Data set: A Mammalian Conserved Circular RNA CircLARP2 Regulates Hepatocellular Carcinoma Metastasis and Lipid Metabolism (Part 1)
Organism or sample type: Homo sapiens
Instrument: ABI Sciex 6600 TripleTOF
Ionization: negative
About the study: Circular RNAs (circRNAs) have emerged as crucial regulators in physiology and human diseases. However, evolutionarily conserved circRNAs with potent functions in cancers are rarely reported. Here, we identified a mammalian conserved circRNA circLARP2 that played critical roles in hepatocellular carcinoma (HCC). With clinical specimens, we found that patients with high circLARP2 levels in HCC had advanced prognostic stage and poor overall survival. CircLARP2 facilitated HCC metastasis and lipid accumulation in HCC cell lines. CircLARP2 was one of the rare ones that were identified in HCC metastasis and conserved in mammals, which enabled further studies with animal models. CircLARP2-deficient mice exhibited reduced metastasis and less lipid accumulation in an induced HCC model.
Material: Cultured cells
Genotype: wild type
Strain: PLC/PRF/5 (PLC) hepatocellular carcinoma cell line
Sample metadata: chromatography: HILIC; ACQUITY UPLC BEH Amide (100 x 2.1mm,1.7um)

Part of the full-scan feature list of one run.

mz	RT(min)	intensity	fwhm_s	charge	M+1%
820.596	2.05	7.7e3	17	-	-
846.617	2.05	5.2e3	25	-	-
789.535	2.05	2.0e3	23	-	-
701.530	2.05	1.8e3	14	-	-
831.599	2.05	1.4e3	29	-	-
179.034	2.05	1.4e3	10	-	-
732.552	2.05	1.2e3	20	-	-
423.254	2.05	1.1e3	5	-	-
776.572	2.06	4.6e3	15	-	-
762.526	2.06	3.8e3	11	1	48
805.591	2.06	3.2e3	26	-	-
832.608	2.06	1.8e3	46	-	-
183.139	2.06	1.6e3	43	-	-
764.534	2.07	7.8e3	33	-	-
738.509	2.07	3.9e3	20	-	-
822.572	2.07	3.0e3	22	1	36
171.054	2.07	1.1e3	9	-	-
757.556	2.07	1.1e3	8	-	-
758.566	2.08	2.2e3	7	1	71
673.496	2.08	1.4e3	7	-	-
698.517	2.08	1.3e3	22	-	-
730.554	2.09	6.8e3	13	-	-
731.548	2.09	2.7e3	14	-	-
741.526	2.09	2.2e3	14	-	-
760.526	2.09	2.1e3	17	-	-
411.269	2.09	1.6e3	11	1	32
672.496	2.09	1.4e3	12	-	-
674.510	2.09	1.3e3	22	-	-
413.283	2.09	1.1e3	14	-	-
144.045	2.11	3.1e3	40	-	-
180.033	2.11	1.8e3	12	-	-
703.551	2.11	1.6e3	18	-	-
385.251	2.12	5.2e3	14	1	27
778.557	2.12	1.9e3	8	1	65
878.590	2.12	1.2e3	16	-	-
880.610	2.13	3.4e3	14	1	54
217.003	2.13	3.0e3	45	-	-
767.533	2.13	2.9e3	9	-	-
265.046	2.13	1.8e3	5	1	25
385.255	2.14	5.2e3	9	1	27
77.040	2.14	3.4e3	11	-	-
852.582	2.14	2.2e3	12	1	67
203.031	2.14	2.0e3	14	-	-
691.513	2.14	1.8e3	17	1	25
399.268	2.14	1.2e3	13	1	29
736.519	2.16	1.6e3	9	1	63
437.299	2.16	1.2e3	9	-	-
704.527	2.16	1.1e3	12	-	-
688.499	2.17	4.7e3	15	1	43
234.063	2.17	1.6e3	13	-	-
662.478	2.17	1.1e3	9	1	42
690.509	2.18	4.5e3	12	-	-
130.066	2.18	4.5e3	50	-	-
765.550	2.18	3.2e3	10	-	-
173.118	2.18	2.5e3	20	1	12
250.055	2.18	1.2e3	12	-	-
772.573	2.19	2.9e3	6	-	-
435.287	2.19	2.2e3	10	-	-
340.284	2.19	2.0e3	9	-	-
437.304	2.20	1.4e3	9	-	-
250.146	2.22	1.1e3	19	-	-
761.579	2.23	3.8e3	20	-	-
228.160	2.23	1.9e3	7	-	-
759.572	2.23	1.4e3	4	-	-
731.557	2.23	1.4e3	6	-	-
199.167	2.23	1.3e3	3	-	-
287.141	2.24	9.4e3	16	-	-
450.094	2.24	2.6e3	10	1	26
687.546	2.25	6.2e3	48	-	-
409.272	2.25	3.6e3	10	1	25
418.066	2.25	3.6e3	5	1	21
289.100	2.25	2.8e3	17	1	24
166.055	2.25	2.1e3	12	-	-
131.070	2.25	1.8e3	21	-	-
76.970	2.25	1.8e3	46	-	-
94.980	2.26	2.5e3	17	-	-
87.009	2.26	2.3e3	15	-	-
415.095	2.26	1.8e3	10	-	-
146.026	2.26	1.2e3	13	-	-
800.565	2.28	3.7e3	5	-	-
874.599	2.28	3.2e3	5	1	56
849.583	2.29	4.3e3	6	-	-
801.579	2.29	1.9e3	12	-	-
848.583	2.30	9.0e3	6	1	49
876.614	2.30	4.8e3	5	1	54
141.017	2.30	4.6e3	76	-	-
891.594	2.30	2.0e3	6	-	-
580.362	2.30	1.2e3	18	-	-
171.058	2.30	1.2e3	26	-	-
850.598	2.31	9.3e3	6	1	44
824.582	2.31	5.7e3	3	1	42
852.607	2.31	5.4e3	5	1	45
890.597	2.31	4.9e3	4	1	52
880.604	2.31	1.3e3	7	1	47
778.574	2.33	6.6e3	6	1	42
892.608	2.33	3.4e3	5	1	55
879.599	2.33	1.1e3	7	-	-
864.579	2.34	8.5e3	4	1	54
866.595	2.34	6.2e3	6	1	53
868.607	2.34	4.7e3	4	1	42
870.618	2.34	3.2e3	5	1	60
780.589	2.34	2.3e3	3	-	-
225.115	2.34	1.5e3	12	-	-
831.495	2.34	1.4e3	6	-	-
143.071	2.34	1.4e3	7	-	-
856.614	2.34	1.2e3	4	-	-
411.268	2.34	1.1e3	14	-	-
792.562	2.35	9.8e3	4	-	-
826.594	2.35	5.5e3	6	1	49
794.569	2.35	5.4e3	5	-	-
828.611	2.35	4.9e3	6	1	48
796.584	2.35	3.3e3	5	1	48
838.568	2.35	2.5e3	4	1	39
782.578	2.35	1.4e3	5	-	-
823.566	2.35	1.2e3	9	-	-
284.219	2.35	1.1e3	7	-	-
728.555	2.36	9.2e3	7	1	48
840.581	2.36	7.9e3	5	1	51
847.599	2.36	6.7e3	5	-	-
754.573	2.36	5.5e3	6	1	48
761.533	2.36	3.8e3	3	-	-
872.635	2.36	3.8e3	4	-	-
798.602	2.36	3.8e3	5	1	53
185.154	2.36	2.1e3	94	-	-
524.279	2.36	2.0e3	17	-	-
509.285	2.36	1.3e3	12	1	34
832.511	2.36	1.2e3	5	-	-
61.018	2.37	4.8e3	131	-	-
327.232	2.37	3.8e3	7	-	-
199.171	2.37	1.5e3	28	-	-
351.269	2.37	1.3e3	5	-	-
744.168	2.37	1.1e3	6	1	40
756.558	2.38	7.3e3	5	1	43
830.599	2.38	6.0e3	7	1	62
436.284	2.38	3.5e3	13	1	27
732.499	2.38	2.9e3	5	1	57
814.570	2.38	2.7e3	5	1	60
784.586	2.38	2.2e3	7	-	-
233.155	2.38	1.9e3	36	-	-
785.535	2.38	1.6e3	6	-	-
836.541	2.38	1.2e3	8	-	-
832.608	2.39	4.1e3	5	1	51
734.514	2.39	2.3e3	4	1	44
710.513	2.39	1.7e3	5	1	41
256.094	2.39	1.7e3	12	-	-
758.568	2.40	5.1e3	8	-	-
786.515	2.40	3.7e3	5	1	45
281.250	2.40	3.3e3	5	-	-
759.529	2.40	3.1e3	7	-	-
697.487	2.40	1.2e3	6	-	-
282.254	2.40	1.2e3	5	-	-
708.492	2.40	1.1e3	5	1	59
634.415	2.40	1.1e3	11	-	-
124.052	2.40	1.1e3	12	-	-
821.573	2.42	8.6e3	7	1	42
727.542	2.42	7.1e3	7	-	-
794.548	2.42	5.9e3	7	1	57
761.509	2.42	3.9e3	4	-	-
524.277	2.42	3.0e3	8	1	32
753.547	2.42	2.0e3	5	-	-
303.231	2.42	1.7e3	6	-	-
500.279	2.42	1.6e3	18	1	46
664.421	2.42	1.5e3	3	1	35
267.171	2.42	1.4e3	11	-	-
462.297	2.42	1.4e3	11	-	-
793.556	2.43	8.2e3	10	-	-
777.568	2.43	6.9e3	10	1	67
737.506	2.43	5.0e3	4	-	-
674.513	2.43	3.0e3	4	1	46
754.536	2.43	2.4e3	5	-	-
780.541	2.43	2.2e3	7	-	-
807.563	2.43	1.7e3	5	1	67
345.148	2.43	1.6e3	12	-	-
696.496	2.43	1.5e3	7	-	-
888.565	2.43	1.1e3	6	1	52
884.541	2.44	3.4e3	20	-	-
671.470	2.44	2.8e3	6	-	-
301.161	2.44	2.5e3	11	-	-
782.557	2.44	1.1e3	5	-	-
729.540	2.45	3.3e3	6	-	-
301.156	2.45	2.3e3	10	1	28
645.450	2.45	1.7e3	7	1	51
506.325	2.45	1.4e3	28	-	-
676.531	2.46	2.5e3	3	-	-
861.564	2.46	1.6e3	3	-	-
250.147	2.46	1.1e3	10	-	-
736.508	2.48	7.7e3	5	-	-
712.496	2.48	3.4e3	6	1	48
772.583	2.48	3.0e3	6	-	-
128.050	2.48	2.8e3	57	-	-
859.539	2.48	1.9e3	8	-	-
662.475	2.49	7.6e3	6	1	36
480.311	2.49	1.7e3	20	-	-
850.582	2.49	1.1e3	5	-	-
159.103	2.49	1.1e3	11	-	-
119.050	2.51	2.3e3	25	-	-
827.521	2.51	1.6e3	6	-	-
799.495	2.51	1.3e3	8	-	-
801.500	2.51	1.1e3	8	-	-
801.511	2.52	1.3e3	6	-	-
